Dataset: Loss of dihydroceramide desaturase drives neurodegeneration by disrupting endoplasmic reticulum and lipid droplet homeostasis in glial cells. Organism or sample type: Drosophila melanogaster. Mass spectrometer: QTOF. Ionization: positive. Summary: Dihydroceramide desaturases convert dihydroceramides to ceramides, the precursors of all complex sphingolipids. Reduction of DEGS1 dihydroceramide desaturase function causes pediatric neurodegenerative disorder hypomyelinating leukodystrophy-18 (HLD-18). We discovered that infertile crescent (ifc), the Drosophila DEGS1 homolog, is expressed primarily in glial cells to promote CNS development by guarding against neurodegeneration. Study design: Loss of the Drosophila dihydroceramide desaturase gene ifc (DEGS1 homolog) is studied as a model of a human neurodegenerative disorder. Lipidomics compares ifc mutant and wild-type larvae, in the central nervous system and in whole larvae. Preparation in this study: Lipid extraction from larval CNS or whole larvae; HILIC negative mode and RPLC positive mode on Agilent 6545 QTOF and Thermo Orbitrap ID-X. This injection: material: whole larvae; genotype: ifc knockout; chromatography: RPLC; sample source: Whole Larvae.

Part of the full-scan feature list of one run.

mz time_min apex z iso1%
252.228 22.26 1.4e3 - -
1056.295 22.27 1.5e3 1 66
92.012 22.27 1.4e3 - -
1054.295 22.30 1.4e3 1 80
123.085 22.33 1.5e3 - -
155.129 22.34 1.8e3 - -
994.329 22.37 3.3e3 - -
995.331 22.39 3.3e3 1 79
875.696 22.40 1.3e3 1 64
781.702 22.41 1.6e3 - -
761.605 22.42 5.6e3 1 54
796.736 22.43 2.6e3 - -
810.754 22.44 6.1e3 1 57
109.075 22.44 1.3e3 - -
1054.296 22.44 1.3e3 1 102
808.732 22.45 3.8e3 1 56
782.716 22.45 1.9e3 - -
822.754 22.46 6.0e3 1 64
807.718 22.46 3.5e3 - -
856.625 22.46 1.7e3 1 65
521.451 22.47 1.6e3 - -
870.740 22.48 1.4e3 - -
848.770 22.49 6.6e3 1 63
834.747 22.49 5.3e3 1 42
833.734 22.50 4.2e3 - -
888.802 22.52 7.3e3 1 62
874.785 22.53 3.2e3 1 65
859.750 22.53 2.5e3 - -
860.760 22.53 2.3e3 1 54
364.234 22.53 1.3e3 - -
135.003 22.53 1.2e3 - -
570.458 22.55 1.4e3 - -
415.213 22.56 1.4e3 - -
123.089 22.56 2.2e3 - -
865.667 22.57 1.7e3 1 64
844.738 22.58 5.7e3 1 86
928.832 22.58 1.6e3 1 80
849.694 22.59 3.7e3 1 63
540.447 22.60 1.2e3 - -
1130.314 22.65 1.8e3 1 77
1072.346 22.65 1.4e3 - -
1068.347 22.66 3.5e3 1 100
1128.314 22.66 1.5e3 1 113
754.692 22.67 3.1e3 1 56
230.064 22.68 1.4e3 - -
780.707 22.69 4.1e3 1 53
785.663 22.69 3.0e3 1 53
759.647 22.69 2.0e3 1 48
242.225 22.69 1.3e3 - -
82.945 22.70 1.6e3 - -
896.770 22.71 5.8e3 1 61
980.864 22.71 1.4e3 1 79
901.725 22.72 4.4e3 1 60
917.699 22.72 2.1e3 1 69
135.003 22.75 1.3e3 - -
919.702 22.75 1.4e3 - -
898.774 22.76 2.8e3 - -
903.729 22.76 2.3e3 1 61
807.724 22.77 1.7e3 - -
982.863 22.77 1.2e3 - -
811.678 22.80 1.9e3 - -
806.723 22.81 2.8e3 - -
705.582 22.81 1.3e3 - -
490.337 22.82 1.2e3 - -
700.627 22.83 1.5e3 1 57
789.635 22.86 2.7e3 1 46
773.662 22.88 7.7e3 1 57
838.784 22.89 4.6e3 1 51
836.763 22.89 4.1e3 1 61
850.785 22.90 6.9e3 1 59
852.800 22.90 6.8e3 1 64
844.674 22.90 1.3e3 - -
835.749 22.90 3.6e3 - -
1142.365 22.90 2.8e3 1 113
884.655 22.90 1.8e3 - -
549.486 22.90 1.3e3 - -
775.669 22.90 1.3e3 - -
861.765 22.91 4.1e3 - -
432.282 22.91 1.5e3 - -
910.672 22.91 1.2e3 - -
876.801 22.92 6.9e3 1 64
862.779 22.93 5.0e3 1 51
902.816 22.93 1.9e3 - -
930.848 22.95 7.5e3 1 59
916.832 22.95 5.1e3 1 62
867.683 22.95 4.1e3 1 71
1202.334 22.95 1.9e3 1 99
888.792 22.95 1.8e3 1 49
903.820 22.96 1.7e3 - -
887.780 22.96 1.5e3 - -
276.196 22.97 1.3e3 - -
877.725 23.02 7.7e3 1 64
893.699 23.03 2.7e3 1 77
956.863 23.04 4.0e3 1 70
942.847 23.04 2.9e3 1 58
919.715 23.04 2.0e3 - -
274.156 23.04 1.4e3 - -
914.806 23.04 1.3e3 - -
913.794 23.04 1.3e3 - -
898.785 23.05 7.6e3 1 84
903.740 23.05 4.8e3 1 65
982.878 23.05 2.4e3 1 82
968.861 23.05 1.6e3 1 69
920.716 23.06 1.6e3 - -
782.723 23.08 5.8e3 1 59
787.678 23.08 3.2e3 1 46
364.234 23.09 1.3e3 - -
1216.385 23.10 2.0e3 - -
507.424 23.10 1.3e3 - -
813.694 23.11 3.2e3 1 59
1217.386 23.11 2.6e3 1 111
808.738 23.12 6.0e3 1 55
839.710 23.12 1.8e3 - -
205.069 23.12 1.7e3 - -
92.012 23.12 1.2e3 - -
158.964 23.13 1.3e3 - -
926.801 23.14 2.1e3 1 64
931.758 23.14 1.3e3 - -
230.064 23.15 1.4e3 - -
1276.352 23.16 1.6e3 1 102
216.923 23.18 1.3e3 - -
834.754 23.19 3.5e3 1 76
840.713 23.19 1.4e3 - -
860.769 23.22 1.3e3 - -
801.694 23.25 6.5e3 1 47
817.667 23.25 1.9e3 1 72
843.684 23.26 7.9e3 1 55
866.816 23.26 4.7e3 1 55
863.781 23.26 3.5e3 - -
880.831 23.27 7.2e3 1 54
878.817 23.27 6.5e3 1 66
864.795 23.27 3.9e3 1 55
1290.404 23.27 1.7e3 1 123
869.699 23.28 7.5e3 1 61
904.832 23.28 5.3e3 1 65
889.796 23.29 2.9e3 - -
890.810 23.29 3.6e3 1 61
895.714 23.32 2.8e3 1 59
916.823 23.32 1.5e3 - -
879.741 23.33 8.1e3 1 62
958.879 23.33 6.2e3 1 66
944.863 23.33 4.0e3 1 74
930.847 23.33 1.8e3 1 67
905.756 23.34 3.8e3 1 67
1352.369 23.34 1.8e3 1 73
921.730 23.34 1.7e3 - -
970.878 23.35 2.0e3 1 61
927.810 23.35 1.4e3 1 87
956.862 23.35 1.4e3 - -
984.894 23.36 2.9e3 1 70
59.060 23.36 1.6e3 - -
815.709 23.42 4.0e3 1 61
836.770 23.44 5.9e3 1 78
841.725 23.44 2.2e3 1 66
694.716 23.45 1.2e3 - -
862.785 23.48 3.4e3 - -
954.835 23.48 1.4e3 - -
123.090 23.52 1.8e3 - -
388.263 23.56 1.5e3 - -
452.395 23.56 1.3e3 - -
180.138 23.57 1.3e3 - -
894.848 23.58 6.3e3 1 62
871.715 23.58 3.9e3 1 58
845.700 23.58 2.2e3 1 48
891.814 23.58 1.9e3 - -
908.863 23.58 8.4e3 1 62
907.851 23.58 2.8e3 - -
917.829 23.58 1.6e3 - -
946.879 23.59 7.0e3 1 72
829.725 23.59 6.0e3 1 60
897.731 23.60 2.6e3 1 63
907.772 23.61 6.0e3 1 59
986.910 23.62 6.1e3 1 77
972.895 23.62 4.6e3 1 66
923.745 23.62 2.1e3 1 65
929.829 23.63 1.9e3 1 65
344.230 23.64 1.5e3 - -
432.284 23.65 1.3e3 - -
123.087 23.68 2.3e3 - -
388.259 23.68 1.3e3 - -
844.744 23.70 1.5e3 - -
838.785 23.71 7.8e3 1 61
843.740 23.73 2.0e3 - -
109.075 23.73 1.4e3 - -
864.800 23.73 3.9e3 1 71
712.688 23.74 1.3e3 - -
890.816 23.75 1.9e3 - -
349.214 23.76 1.3e3 - -
667.689 23.77 1.3e3 - -
628.551 23.82 1.4e3 - -
473.266 23.84 1.2e3 - -
681.489 23.85 1.5e3 - -
767.583 23.85 1.3e3 - -
893.833 23.86 1.2e3 - -
922.879 23.87 5.6e3 1 57
962.910 23.87 5.4e3 1 70
883.772 23.87 2.6e3 1 64
936.895 23.87 6.9e3 1 70
988.926 23.87 4.4e3 1 70
948.895 23.87 3.5e3 1 70
